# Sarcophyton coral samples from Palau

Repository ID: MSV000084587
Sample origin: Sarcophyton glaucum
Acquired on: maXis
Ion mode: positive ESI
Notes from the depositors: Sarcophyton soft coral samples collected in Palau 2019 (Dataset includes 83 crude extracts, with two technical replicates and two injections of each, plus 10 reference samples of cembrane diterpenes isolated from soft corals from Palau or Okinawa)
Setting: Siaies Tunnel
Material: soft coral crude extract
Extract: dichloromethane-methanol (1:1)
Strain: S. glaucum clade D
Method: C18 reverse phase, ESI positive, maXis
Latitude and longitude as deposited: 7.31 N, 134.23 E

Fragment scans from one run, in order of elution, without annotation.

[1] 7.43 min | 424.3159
```
109.019[1]
136.046[6]
137.053[1]
150.064[4]
178.099[2]
206.132[2]
220.149[3]
248.183[1]
276.215[1]
290.232[1]
318.266[1]
346.298[2]
360.314[14]
361.318[3]
409.292[2]
410.294[1]
424.316[100]
```

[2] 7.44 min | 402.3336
```
108.017[11]
338.332[100]
339.335[23]
340.339[3]
```

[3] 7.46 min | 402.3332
```
108.017[12]
338.332[100]
339.335[22]
340.338[2]
```

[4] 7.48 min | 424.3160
```
93.993[1]
109.020[2]
136.047[8]
137.053[1]
150.064[6]
151.068[1]
178.098[3]
206.132[2]
220.149[3]
221.154[1]
234.167[1]
248.183[1]
276.214[1]
290.232[1]
304.249[1]
318.265[1]
346.296[2]
358.298[1]
360.315[15]
361.318[3]
362.320[1]
409.292[3]
410.295[1]
422.299[3]
424.316[100]
```

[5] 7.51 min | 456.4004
```
84.994[75]
85.998[4]
95.053[2]
144.076[11]
295.287[3]
313.300[2]
397.324[16]
398.329[4]
456.400[100]
```

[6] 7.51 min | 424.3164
```
95.002[1]
107.055[1]
109.020[1]
123.088[1]
133.074[1]
135.089[1]
136.046[9]
137.052[1]
150.064[5]
151.067[1]
168.075[1]
178.098[3]
179.102[1]
206.134[3]
211.132[1]
220.148[4]
234.165[1]
248.183[2]
276.220[1]
290.232[2]
297.210[1]
346.299[1]
347.299[1]
360.315[14]
361.316[5]
362.317[1]
409.291[2]
422.300[2]
424.316[100]
```

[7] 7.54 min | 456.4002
```
84.994[67]
85.066[2]
85.998[3]
109.072[1]
144.076[12]
165.068[1]
295.286[3]
397.323[17]
398.326[5]
456.400[100]
```

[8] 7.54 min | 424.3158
```
95.052[1]
97.034[1]
97.071[1]
98.952[1]
109.070[1]
125.032[1]
136.046[8]
138.062[1]
150.063[3]
157.078[1]
159.090[1]
164.085[1]
169.080[1]
178.098[2]
179.102[1]
203.007[1]
206.131[2]
213.143[1]
220.148[4]
227.161[1]
251.164[1]
290.230[2]
345.197[1]
346.298[1]
351.168[1]
358.296[1]
360.314[13]
361.317[4]
363.205[1]
383.283[1]
409.288[1]
410.299[1]
421.324[1]
422.167[1]
422.297[2]
424.316[100]
```

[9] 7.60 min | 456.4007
```
84.994[83]
85.998[3]
86.065[4]
93.039[4]
95.052[8]
104.071[4]
111.051[5]
121.074[3]
123.014[9]
124.973[6]
131.058[3]
135.094[4]
140.045[4]
144.059[4]
144.077[15]
159.094[5]
165.068[12]
172.932[3]
176.971[3]
179.079[5]
184.051[4]
191.092[6]
197.059[4]
217.101[3]
295.285[8]
325.202[4]
337.156[4]
344.181[3]
397.316[12]
398.323[6]
408.176[3]
413.193[5]
453.251[5]
453.280[5]
454.300[5]
456.399[100]
```

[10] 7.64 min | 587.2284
```
449.237[1]
451.252[3]
452.253[1]
455.217[4]
456.222[3]
457.231[2]
481.203[3]
482.205[4]
483.214[12]
484.221[6]
485.225[4]
486.237[2]
487.211[2]
496.187[2]
497.189[1]
499.211[2]
500.219[3]
501.223[2]
502.232[1]
509.191[1]
511.210[14]
512.212[6]
513.226[5]
514.226[2]
515.228[1]
516.243[1]
527.208[10]
528.209[4]
529.220[3]
530.221[1]
543.236[13]
544.242[4]
545.252[4]
546.252[2]
585.382[1]
587.228[100]
```

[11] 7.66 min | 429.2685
```
83.051[3]
84.995[2]
145.072[3]
149.070[2]
158.958[2]
173.107[2]
187.089[3]
201.143[3]
313.200[2]
330.167[2]
331.206[2]
369.188[2]
395.230[2]
427.251[13]
427.298[5]
427.321[5]
429.268[100]
```

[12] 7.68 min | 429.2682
```
81.036[3]
83.054[2]
95.053[4]
133.036[3]
135.092[2]
141.044[2]
143.064[3]
159.093[2]
173.072[2]
181.061[2]
184.054[3]
189.085[3]
199.127[2]
207.077[2]
253.178[3]
258.189[2]
295.195[2]
301.205[3]
328.175[2]
331.206[3]
339.156[2]
359.211[2]
426.313[2]
427.250[12]
427.318[5]
429.268[100]
```

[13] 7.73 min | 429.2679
```
90.944[4]
95.053[3]
105.040[3]
134.071[12]
137.067[2]
145.075[3]
147.062[3]
147.090[3]
159.095[5]
165.008[2]
175.125[3]
180.081[6]
184.053[5]
185.118[3]
189.140[4]
283.235[3]
305.055[2]
309.113[2]
311.285[3]
319.782[2]
369.389[3]
384.334[3]
397.174[3]
409.345[3]
411.316[3]
427.248[5]
427.293[9]
427.332[6]
429.267[100]
```

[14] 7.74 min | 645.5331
```
93.035[3]
95.054[4]
97.067[3]
109.070[4]
121.073[5]
135.090[4]
256.247[9]
262.240[10]
263.241[3]
264.255[82]
265.258[17]
280.252[39]
281.252[6]
315.186[4]
325.202[8]
326.206[7]
327.215[6]
339.181[3]
341.199[4]
343.209[3]
451.249[5]
500.482[15]
501.485[7]
502.495[85]
503.499[34]
504.501[8]
518.491[18]
519.495[6]
520.506[100]
521.509[38]
522.521[75]
523.525[25]
627.522[5]
642.425[9]
642.559[5]
643.433[27]
```

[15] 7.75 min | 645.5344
```
95.053[6]
109.070[3]
121.071[3]
126.001[3]
135.091[3]
256.247[6]
262.239[13]
263.240[3]
264.254[74]
265.257[12]
280.251[28]
281.252[8]
325.203[5]
326.207[2]
327.220[4]
339.181[4]
341.198[5]
342.200[2]
357.197[4]
451.246[3]
500.479[17]
501.481[7]
502.496[80]
503.497[37]
504.502[10]
518.489[21]
519.493[7]
520.505[100]
521.510[34]
522.521[67]
523.526[23]
524.543[2]
627.527[3]
642.421[9]
642.553[7]
643.434[23]
```

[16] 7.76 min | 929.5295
```
104.076[1]
159.096[1]
184.052[1]
226.932[1]
307.210[1]
325.203[1]
347.086[1]
368.048[1]
451.248[3]
452.255[1]
533.270[1]
560.536[1]
565.551[1]
566.549[4]
567.542[1]
587.547[1]
639.401[1]
653.315[6]
654.312[2]
679.333[4]
680.330[1]
731.500[1]
732.517[1]
767.467[1]
768.487[1]
790.578[1]
791.571[1]
873.551[1]
926.528[1]
926.734[1]
927.570[2]
927.650[1]
927.708[1]
929.530[100]
```

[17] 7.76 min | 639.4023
```
84.994[8]
177.143[2]
186.045[6]
195.153[3]
262.236[3]
280.251[3]
297.194[13]
323.184[3]
324.194[26]
325.201[25]
327.220[3]
337.169[8]
338.175[100]
339.181[41]
340.184[9]
341.199[4]
357.195[3]
451.251[2]
500.479[7]
518.492[5]
565.250[3]
637.386[6]
639.403[42]
```

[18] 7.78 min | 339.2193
```
69.030[5]
121.071[14]
123.013[7]
127.974[7]
131.056[5]
135.092[5]
147.093[6]
149.034[5]
149.071[8]
163.952[5]
187.085[10]
209.083[6]
337.196[7]
339.220[100]
```

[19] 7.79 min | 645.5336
```
85.069[3]
97.070[3]
107.056[3]
109.072[3]
121.072[5]
135.089[4]
256.246[8]
262.237[18]
263.242[4]
264.255[84]
265.257[16]
280.250[34]
281.253[4]
282.265[3]
315.186[3]
325.204[6]
326.209[3]
327.213[4]
341.201[7]
357.194[9]
451.255[3]
500.480[21]
501.483[11]
502.494[100]
503.497[38]
504.505[13]
518.490[22]
519.500[7]
520.506[98]
521.510[34]
522.522[95]
523.523[21]
627.518[6]
642.428[9]
642.559[7]
643.435[30]
```

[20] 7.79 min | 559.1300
```
95.056[1]
105.040[1]
137.031[2]
147.089[1]
173.112[2]
189.146[1]
191.126[1]
223.044[2]
224.046[2]
225.043[2]
235.116[1]
259.081[1]
268.984[1]
284.991[2]
285.994[1]
287.001[2]
288.829[1]
300.049[3]
301.055[2]
323.148[1]
341.156[1]
343.186[1]
356.059[2]
357.059[3]
361.198[1]
457.277[2]
556.557[1]
557.314[1]
557.417[3]
559.130[100]
```

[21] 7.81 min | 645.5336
```
83.052[4]
95.054[4]
97.069[4]
121.073[5]
126.003[3]
256.250[8]
262.239[13]
263.239[3]
264.255[90]
265.258[11]
280.250[42]
281.253[5]
325.201[7]
326.203[4]
327.218[6]
341.200[3]
355.178[9]
356.185[3]
357.193[12]
451.253[4]
500.478[25]
501.478[7]
502.496[100]
503.500[41]
504.505[6]
518.489[23]
519.494[6]
520.506[93]
521.510[42]
522.521[79]
523.526[21]
524.525[3]
627.525[6]
642.424[14]
642.562[6]
643.432[28]
```

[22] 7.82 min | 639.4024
```
84.994[13]
109.071[3]
123.052[2]
144.079[2]
158.045[3]
159.053[2]
177.141[4]
186.044[6]
187.054[4]
195.154[3]
256.122[4]
262.239[8]
268.129[4]
270.107[3]
280.252[2]
297.194[13]
298.200[3]
309.170[2]
323.188[4]
324.195[43]
325.203[29]
326.203[3]
337.167[6]
338.175[100]
339.183[35]
340.184[7]
341.196[3]
355.177[4]
357.198[8]
358.200[2]
451.249[3]
500.477[5]
518.493[9]
636.421[2]
637.387[8]
639.402[86]
```

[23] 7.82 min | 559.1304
```
83.051[7]
104.075[8]
109.070[6]
131.058[5]
209.101[6]
213.109[5]
221.097[5]
303.189[5]
338.175[5]
341.178[5]
479.241[5]
556.350[5]
557.326[5]
557.371[11]
559.129[100]
```

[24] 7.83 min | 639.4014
```
84.995[3]
95.053[2]
144.076[2]
186.044[6]
187.048[2]
255.121[3]
256.129[4]
262.240[2]
268.128[2]
270.112[2]
280.250[3]
295.153[2]
297.194[6]
309.172[4]
323.189[4]
324.195[48]
325.202[32]
326.206[3]
327.216[2]
337.169[3]
338.175[85]
339.181[44]
340.184[9]
341.200[2]
355.181[3]
500.485[6]
518.496[5]
637.397[4]
639.401[100]
```

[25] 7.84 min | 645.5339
```
93.038[4]
109.072[6]
126.004[4]
135.089[4]
256.246[4]
262.237[17]
263.241[4]
264.254[81]
265.255[19]
266.261[4]
280.251[38]
281.252[9]
325.204[10]
326.204[4]
327.216[4]
339.180[4]
341.196[6]
355.178[13]
357.194[7]
359.176[4]
451.255[4]
500.479[21]
501.482[8]
502.496[100]
503.499[39]
504.504[11]
518.492[25]
519.495[8]
520.505[98]
521.509[38]
522.521[87]
523.523[24]
524.531[6]
627.518[6]
642.427[13]
643.433[33]
```

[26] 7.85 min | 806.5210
```
85.067[10]
86.063[10]
99.086[8]
104.075[25]
113.102[13]
132.074[10]
133.078[7]
137.032[9]
155.157[6]
184.052[93]
197.054[9]
197.204[6]
211.219[9]
253.271[25]
277.164[46]
278.170[15]
296.114[7]
325.199[7]
339.189[7]
364.201[9]
406.317[6]
425.301[8]
451.263[19]
521.201[9]
603.495[100]
604.507[37]
621.507[35]
622.512[11]
747.460[7]
788.562[9]
802.550[7]
802.623[11]
803.516[20]
803.625[19]
804.562[48]
804.622[16]
```

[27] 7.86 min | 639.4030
```
84.994[3]
186.044[5]
262.239[2]
268.125[2]
270.110[2]
297.191[4]
310.178[2]
323.187[6]
324.195[36]
325.200[18]
326.203[3]
337.166[2]
338.175[100]
339.181[72]
340.186[12]
341.194[3]
500.479[3]
518.484[3]
637.399[2]
639.402[63]
```

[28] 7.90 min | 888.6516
```
86.062[3]
104.076[34]
105.080[2]
154.985[4]
184.053[26]
211.133[2]
303.181[6]
313.270[4]
359.287[3]
368.042[6]
375.281[3]
440.314[4]
451.251[4]
482.359[24]
483.360[9]
492.374[4]
502.496[5]
503.500[3]
510.389[33]
511.391[7]
518.490[6]
519.491[2]
520.501[12]
521.511[6]
522.517[4]
544.319[7]
572.351[3]
587.542[2]
701.610[12]
702.612[8]
703.614[2]
870.640[8]
871.646[8]
886.558[3]
886.624[8]
888.651[100]
```

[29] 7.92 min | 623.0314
```
289.930[4]
290.915[4]
331.943[9]
338.173[4]
351.949[6]
393.963[16]
413.970[12]
415.967[9]
455.984[13]
457.979[5]
475.990[16]
477.984[34]
540.004[79]
541.003[9]
558.014[25]
623.032[100]
```

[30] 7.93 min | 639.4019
```
84.994[4]
158.048[4]
172.064[4]
173.073[2]
186.043[5]
262.237[4]
270.111[2]
280.249[2]
297.194[5]
309.172[3]
323.184[4]
324.195[80]
325.200[23]
326.201[4]
337.167[4]
338.176[100]
339.181[35]
340.185[6]
341.199[2]
500.478[7]
518.491[6]
637.262[2]
637.393[7]
639.401[66]
```

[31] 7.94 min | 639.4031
```
84.994[5]
158.046[5]
186.044[5]
262.239[4]
280.252[2]
295.156[3]
296.194[5]
297.194[6]
309.170[6]
323.185[2]
324.195[73]
325.201[28]
326.206[2]
337.172[3]
338.176[100]
339.182[33]
340.183[5]
341.196[3]
357.190[2]
500.484[6]
518.492[8]
637.394[5]
639.402[56]
```

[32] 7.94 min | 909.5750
```
104.076[2]
179.124[1]
184.050[3]
226.935[1]
325.204[3]
338.181[1]
390.027[4]
431.312[2]
441.218[3]
451.258[2]
459.233[2]
459.304[16]
460.307[4]
473.248[4]
473.285[2]
495.285[1]
501.246[7]
502.242[2]
587.546[2]
588.552[1]
591.470[1]
639.407[2]
653.313[2]
655.327[3]
656.328[3]
657.342[2]
731.498[1]
756.432[1]
849.554[7]
850.567[6]
851.562[8]
852.562[4]
905.530[17]
906.533[36]
907.537[17]
909.577[100]
```

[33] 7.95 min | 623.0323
```
269.922[3]
287.935[4]
289.931[6]
311.935[4]
321.156[6]
331.944[10]
351.950[6]
353.949[4]
393.964[14]
413.971[12]
415.966[9]
455.984[18]
457.980[4]
475.988[17]
477.986[30]
540.004[71]
541.005[7]
558.016[28]
623.031[100]
```

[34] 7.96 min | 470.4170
```
84.995[67]
85.999[3]
95.053[6]
98.952[6]
99.012[3]
105.039[3]
109.071[3]
123.052[3]
123.088[2]
132.075[3]
137.069[3]
144.079[4]
154.985[10]
177.104[3]
179.121[4]
181.064[2]
188.103[2]
193.098[2]
265.087[2]
279.918[2]
309.306[3]
327.320[3]
341.163[2]
341.222[3]
411.336[8]
412.342[9]
429.270[8]
430.269[5]
470.416[100]
```

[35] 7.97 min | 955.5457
```
184.052[1]
333.230[1]
338.175[1]
347.086[1]
451.256[1]
517.270[1]
639.404[1]
653.309[1]
654.328[1]
679.328[7]
680.335[3]
681.351[1]
705.337[1]
793.490[2]
794.495[1]
952.543[1]
953.529[1]
955.546[100]
```

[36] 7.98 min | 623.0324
```
289.931[5]
291.928[5]
331.944[9]
351.951[6]
353.948[5]
393.966[15]
395.964[6]
413.969[10]
415.967[10]
455.982[14]
457.977[6]
475.990[18]
477.986[35]
540.005[82]
541.009[8]
558.016[28]
623.031[100]
```

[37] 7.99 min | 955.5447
```
307.215[1]
390.022[1]
405.129[1]
491.256[1]
639.403[1]
653.317[8]
654.318[4]
679.327[1]
705.355[2]
706.351[1]
793.493[1]
794.493[1]
955.544[100]
```

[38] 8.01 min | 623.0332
```
269.922[4]
289.931[7]
291.928[4]
331.944[8]
338.176[4]
351.952[6]
393.963[21]
413.971[13]
415.967[12]
455.982[15]
457.978[7]
475.992[18]
477.984[35]
540.003[100]
541.007[10]
558.014[29]
623.031[98]
```

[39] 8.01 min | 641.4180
```
84.993[3]
138.006[2]
147.088[2]
255.119[2]
262.238[9]
263.239[5]
264.254[24]
265.262[3]
270.109[2]
280.251[12]
297.198[5]
324.196[19]
325.201[21]
326.209[2]
327.215[3]
338.177[31]
339.181[15]
340.189[2]
341.205[3]
343.215[2]
355.181[4]
357.194[7]
451.250[3]
500.481[17]
501.480[5]
502.495[42]
503.503[5]
507.311[2]
518.494[17]
519.491[3]
520.505[37]
521.506[5]
627.518[2]
638.391[3]
639.402[27]
641.419[100]
```

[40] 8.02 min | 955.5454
```
390.023[1]
491.254[1]
653.316[8]
654.316[2]
705.347[3]
706.353[1]
793.486[2]
794.498[1]
955.544[100]
```
